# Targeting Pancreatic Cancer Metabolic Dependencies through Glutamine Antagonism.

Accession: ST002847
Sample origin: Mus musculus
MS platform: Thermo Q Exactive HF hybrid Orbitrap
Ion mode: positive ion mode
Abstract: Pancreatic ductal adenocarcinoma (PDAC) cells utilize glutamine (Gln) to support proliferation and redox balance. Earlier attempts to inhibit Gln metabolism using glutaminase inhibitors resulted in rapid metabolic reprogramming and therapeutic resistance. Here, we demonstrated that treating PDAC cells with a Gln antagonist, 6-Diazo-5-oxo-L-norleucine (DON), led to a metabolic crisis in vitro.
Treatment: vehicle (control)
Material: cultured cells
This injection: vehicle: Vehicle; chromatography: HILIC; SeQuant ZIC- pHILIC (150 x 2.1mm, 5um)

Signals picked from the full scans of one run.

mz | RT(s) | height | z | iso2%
91.0295 | 352 | 6.7e4 | - | -
243.2063 | 352 | 4.1e4 | - | -
95.0859 | 352 | 3.8e4 | - | -
336.1796 | 352 | 3.4e4 | - | -
78.0789 | 353 | 6.9e4 | - | -
302.9166 | 353 | 5.2e4 | - | -
78.0807 | 355 | 7.1e4 | - | -
121.9996 | 355 | 3.0e4 | - | -
121.9849 | 356 | 8.0e4 | - | -
211.3680 | 356 | 3.4e4 | - | -
121.9827 | 358 | 1.1e5 | - | -
78.0690 | 358 | 7.0e4 | - | -
124.0869 | 358 | 6.6e4 | - | -
148.0424 | 358 | 4.7e4 | - | -
749.6222 | 360 | 1.2e5 | - | -
121.9601 | 360 | 8.3e4 | - | -
122.0033 | 360 | 8.3e4 | - | -
78.0798 | 360 | 7.9e4 | - | -
99.0556 | 360 | 6.8e4 | - | -
121.9813 | 361 | 1.1e5 | - | -
78.0564 | 361 | 9.0e4 | - | -
78.0684 | 361 | 7.5e4 | - | -
260.1598 | 361 | 7.2e4 | - | -
303.9244 | 361 | 5.5e4 | - | -
211.9821 | 361 | 4.1e4 | - | -
78.0915 | 361 | 4.0e4 | - | -
183.0762 | 361 | 3.4e4 | - | -
191.0481 | 361 | 3.2e4 | - | -
209.1032 | 361 | 3.0e4 | - | -
88.0220 | 362 | 2.1e5 | - | -
176.0374 | 362 | 3.4e4 | - | -
219.1336 | 364 | 1.3e5 | - | -
78.0578 | 364 | 8.4e4 | - | -
121.9835 | 365 | 1.3e5 | - | -
91.0257 | 367 | 1.8e5 | - | -
121.9860 | 367 | 1.2e5 | - | -
132.1018 | 367 | 5.7e4 | - | -
180.0444 | 367 | 4.8e4 | - | -
121.9879 | 367 | 4.8e4 | - | -
78.0831 | 367 | 4.3e4 | - | -
212.2065 | 367 | 4.2e4 | - | -
121.9629 | 368 | 9.7e4 | - | -
88.0761 | 368 | 9.1e4 | - | -
202.1070 | 368 | 7.6e4 | - | -
247.1104 | 368 | 7.3e4 | - | -
734.6021 | 368 | 3.6e4 | - | -
160.0966 | 368 | 3.5e4 | - | -
115.1230 | 368 | 3.5e4 | - | -
656.2508 | 368 | 3.4e4 | - | -
158.1173 | 369 | 3.8e4 | - | -
184.0966 | 369 | 3.6e4 | - | -
172.1522 | 369 | 3.4e4 | - | -
837.6148 | 369 | 3.2e4 | - | -
121.9845 | 371 | 1.4e5 | - | -
122.0066 | 371 | 1.0e5 | - | -
78.0696 | 371 | 8.9e4 | - | -
119.0352 | 371 | 7.9e4 | - | -
243.1489 | 371 | 3.9e4 | - | -
122.0053 | 372 | 1.1e5 | - | -
78.0813 | 372 | 9.0e4 | - | -
121.9610 | 372 | 8.2e4 | - | -
78.0467 | 372 | 3.9e4 | - | -
347.1485 | 373 | 1.1e5 | - | -
78.0591 | 373 | 1.0e5 | - | -
121.9857 | 375 | 1.4e5 | - | -
78.0594 | 375 | 9.1e4 | - | -
78.0708 | 375 | 8.5e4 | - | -
121.9638 | 375 | 8.2e4 | - | -
144.0653 | 375 | 4.5e4 | - | -
204.1228 | 376 | 1.3e5 | - | -
212.1512 | 376 | 1.3e5 | - | -
78.0579 | 376 | 1.0e5 | - | -
78.0804 | 376 | 8.9e4 | - | -
136.0906 | 376 | 7.9e4 | - | -
152.0565 | 376 | 3.8e4 | - | -
253.1177 | 376 | 3.1e4 | - | -
215.1386 | 377 | 1.9e5 | - | -
121.9822 | 377 | 8.3e4 | - | -
242.0992 | 377 | 5.3e4 | - | -
618.3623 | 377 | 4.1e4 | - | -
121.9387 | 377 | 3.5e4 | - | -
88.0761 | 378 | 8.0e4 | - | -
78.0694 | 378 | 8.0e4 | - | -
211.1402 | 378 | 7.7e4 | - | -
487.9392 | 378 | 5.9e4 | - | -
228.2067 | 378 | 3.6e4 | - | -
78.0472 | 378 | 3.6e4 | - | -
212.1492 | 381 | 8.6e4 | - | -
138.0547 | 381 | 4.6e4 | - | -
239.1748 | 381 | 3.1e4 | - | -
78.0587 | 382 | 8.6e4 | - | -
412.1698 | 382 | 6.2e4 | - | -
182.0558 | 382 | 4.2e4 | - | -
78.0920 | 382 | 3.8e4 | - | -
169.0719 | 382 | 3.4e4 | - | -
238.0739 | 382 | 3.2e4 | - | -
182.0601 | 384 | 3.6e4 | - | -
78.0814 | 385 | 8.2e4 | - | -
259.9814 | 385 | 4.8e4 | - | -
424.1848 | 385 | 3.2e4 | - | -
